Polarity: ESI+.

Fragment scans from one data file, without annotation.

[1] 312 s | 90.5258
(56.9649, 20) (70.0126, 23) (77.0128, 9) (79.0179, 100) (88.0232, 32)

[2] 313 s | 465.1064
(183.0329, 5) (289.0749, 21) (307.0855, 100) (325.0963, 19) (349.0957, 12) (405.0869, 5) (465.1068, 98)

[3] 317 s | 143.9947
(60.9577, 4) (102.9683, 43) (112.0102, 15) (120.9789, 30) (121.0155, 100) (122.0052, 4) (130.0208, 24) (138.9895, 15)

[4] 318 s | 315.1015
(56.9648, 7) (98.9753, 4) (188.0383, 17) (206.0490, 19) (232.0283, 16) (250.0388, 100) (255.1130, 9) (268.0496, 31) (273.0549, 10) (274.0363, 4) (292.0606, 12) (292.0856, 4) (297.1238, 4)

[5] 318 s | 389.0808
(56.9647, 8) (188.0384, 22) (206.0485, 9) (214.0173, 12) (232.0282, 39) (250.0388, 100) (268.0495, 34) (363.1016, 7) (389.0804, 100)

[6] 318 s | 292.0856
(56.9648, 12) (56.9991, 12) (62.8888, 10) (64.9383, 12) (98.9754, 32) (116.9860, 21) (167.9814, 11) (188.0385, 40) (206.0117, 19) (206.0482, 24) (232.0283, 35) (250.0390, 100) (250.9316, 14) (268.0490, 29) (268.9423, 13) (269.0328, 10) (269.0696, 14) (269.1065, 16) (272.0643, 11) (274.0388, 30) (289.9547, 10)

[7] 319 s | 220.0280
(98.9755, 21) (99.9786, 5) (116.9860, 16) (152.9846, 5) (176.0003, 4) (178.9790, 6) (179.0016, 30) (194.0108, 5) (196.9897, 100) (197.0122, 82) (215.0002, 40) (215.0220, 17)

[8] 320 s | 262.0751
(104.9925, 7) (160.9910, 14) (179.0018, 41) (197.0124, 100) (215.0229, 21) (220.0284, 15) (238.9530, 5) (239.0349, 6) (239.0591, 8)

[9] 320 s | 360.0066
(98.9755, 7) (197.0125, 5) (318.9799, 40) (336.9909, 100) (355.0016, 28) (360.0062, 5)

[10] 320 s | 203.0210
(56.9648, 21) (98.9868, 8) (101.0085, 20) (101.9499, 52) (119.0190, 63) (119.9604, 20) (120.9651, 11) (137.0295, 12) (137.9711, 12) (160.9870, 10) (161.0409, 35) (161.0661, 37) (161.9679, 16) (161.9945, 8) (179.0014, 11) (179.0515, 9) (179.0768, 12) (179.9782, 44) (179.9930, 13) (180.0053, 37) (197.0122, 40) (198.0155, 100)

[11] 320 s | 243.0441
(160.9910, 11) (179.0017, 39) (197.0123, 100) (202.0172, 4) (215.0229, 20) (220.0281, 16)

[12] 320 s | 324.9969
(164.0161, 5) (167.0080, 6) (180.9948, 15) (194.9740, 7) (196.9897, 38) (204.0107, 71) (212.9846, 5) (215.0003, 11) (220.0056, 47) (222.0213, 100) (245.0374, 9) (283.9675, 34) (301.9786, 7)

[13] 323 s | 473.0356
(104.9924, 16) (123.0418, 7) (193.0841, 6) (216.9498, 8) (232.9857, 100) (244.9789, 12) (262.9900, 15) (285.1009, 21) (289.0435, 19) (297.1682, 8) (298.9525, 23) (303.1098, 7) (319.1939, 13) (329.0584, 11) (335.0258, 7) (353.0378, 8) (370.2189, 7) (390.9741, 14) (412.8839, 9) (429.0218, 72) (447.0332, 10) (455.1876, 22)

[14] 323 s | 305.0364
(64.9774, 100) (222.9668, 55)

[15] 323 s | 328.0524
(163.0066, 13) (181.0172, 43) (199.0278, 28) (226.9678, 4) (244.9791, 36) (262.9898, 100) (267.9955, 4) (281.0004, 31) (286.0058, 10) (287.0013, 5) (305.0116, 9) (305.0368, 4)

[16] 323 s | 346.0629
(98.9753, 17) (104.9924, 12) (129.8279, 11) (163.0065, 25) (181.0169, 58) (192.9013, 11) (199.0278, 25) (244.9798, 46) (262.9900, 100) (281.0015, 27) (304.0161, 21) (323.0110, 62) (341.0223, 31)

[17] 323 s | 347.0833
(64.9775, 19) (82.9450, 9) (98.9869, 13) (104.9923, 10) (163.0069, 25) (175.0339, 8) (181.0173, 49) (182.9518, 26) (199.0280, 34) (225.8903, 8) (226.9682, 9) (234.9599, 12) (244.9794, 48) (262.9901, 100) (264.9550, 26) (281.0005, 30) (287.0007, 23) (287.0245, 10) (296.1845, 8) (305.0132, 41) (305.0340, 10) (347.0809, 10)

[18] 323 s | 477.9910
(86.0965, 35) (124.9999, 6) (163.0156, 9) (182.1177, 12) (248.9505, 16) (266.9615, 78) (284.9720, 16) (289.9772, 8) (357.0077, 16) (375.0188, 54) (393.0285, 9) (398.0337, 5) (419.2563, 12) (436.9646, 44) (454.9753, 100) (472.9854, 27) (477.9914, 10)

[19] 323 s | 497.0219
(64.9775, 5) (83.0216, 18) (232.9857, 28) (234.1758, 5) (248.9507, 17) (266.9613, 52) (284.9717, 17) (321.1101, 12) (332.8536, 8) (338.9161, 15) (350.8647, 11) (357.0075, 22) (375.0179, 49) (393.0291, 12) (398.0349, 6) (414.8560, 19) (432.8670, 9) (436.9639, 35) (454.9751, 100) (472.9838, 33) (477.9895, 7) (479.1888, 9)

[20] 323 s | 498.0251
(72.0751, 23) (114.1543, 24) (176.1072, 100) (178.9677, 23) (322.1114, 24) (334.9241, 44) (352.9347, 32) (360.0034, 26) (432.5237, 23) (452.2718, 51) (473.9879, 30) (480.1902, 31)

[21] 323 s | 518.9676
(153.0287, 12) (232.9857, 100) (439.0110, 7) (518.9663, 4)

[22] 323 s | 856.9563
(70.0650, 4) (129.1025, 4) (153.0286, 9) (232.9855, 100) (378.9904, 7) (458.9457, 10) (487.0489, 10) (567.0040, 26) (646.9598, 30) (776.9944, 4) (831.4402, 5)

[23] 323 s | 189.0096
(147.9833, 26) (165.9939, 77) (184.0045, 100) (189.0096, 4)

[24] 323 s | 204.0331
(102.9683, 8) (120.9788, 6) (147.9831, 4) (163.0066, 23) (165.9938, 8) (181.0173, 89) (184.0045, 6) (199.0278, 100) (204.0334, 5)

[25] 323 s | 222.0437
(56.9649, 11) (64.9776, 12) (98.9756, 27) (116.9859, 16) (121.0282, 8) (126.9244, 6) (133.0337, 7) (156.9979, 9) (157.0177, 7) (158.0125, 10) (160.2030, 5) (161.9997, 6) (163.0068, 26) (176.0308, 9) (176.0709, 10) (181.0174, 86) (199.0281, 100) (199.0642, 46) (201.0957, 9) (216.9787, 6) (217.0380, 12) (217.0750, 28)

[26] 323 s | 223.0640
(64.9774, 43) (98.9753, 6) (102.9685, 4) (163.0068, 26) (164.9996, 7) (165.9938, 6) (181.0174, 81) (191.1046, 4) (199.0280, 100) (204.0334, 6) (217.0389, 10) (223.0643, 11)

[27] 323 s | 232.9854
(98.9755, 2) (125.9360, 6) (153.0288, 44) (232.9858, 100)

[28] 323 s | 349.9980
(88.1123, 16) (95.9749, 5) (163.0065, 18) (181.0173, 32) (199.0278, 15) (224.1907, 4) (228.9816, 4) (229.0137, 4) (244.9794, 28) (262.9901, 100) (266.9613, 8) (267.9955, 7) (281.0002, 45) (284.9716, 6) (286.0058, 41) (304.0167, 11) (308.9717, 20) (309.0213, 4) (326.9823, 36) (349.9999, 5)

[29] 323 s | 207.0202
(52.0610, 5) (56.9648, 9) (106.9653, 11) (118.9674, 18) (124.9760, 7) (147.9832, 28) (155.9878, 13) (156.9957, 43) (165.9939, 70) (176.0450, 5) (180.0114, 11) (184.0045, 100) (184.9904, 87) (185.0106, 25) (190.0868, 11) (202.0151, 18) (203.0014, 28) (203.0210, 29) (203.0589, 11) (207.0201, 5)

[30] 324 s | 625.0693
(54.0783, 9) (75.9990, 11) (123.0416, 13) (139.0006, 10) (170.8682, 9) (211.0942, 68) (249.0412, 43) (255.1210, 12) (267.0521, 21) (272.1666, 10) (294.9039, 9) (303.0899, 26) (377.0908, 37) (437.0553, 100) (439.0088, 10)
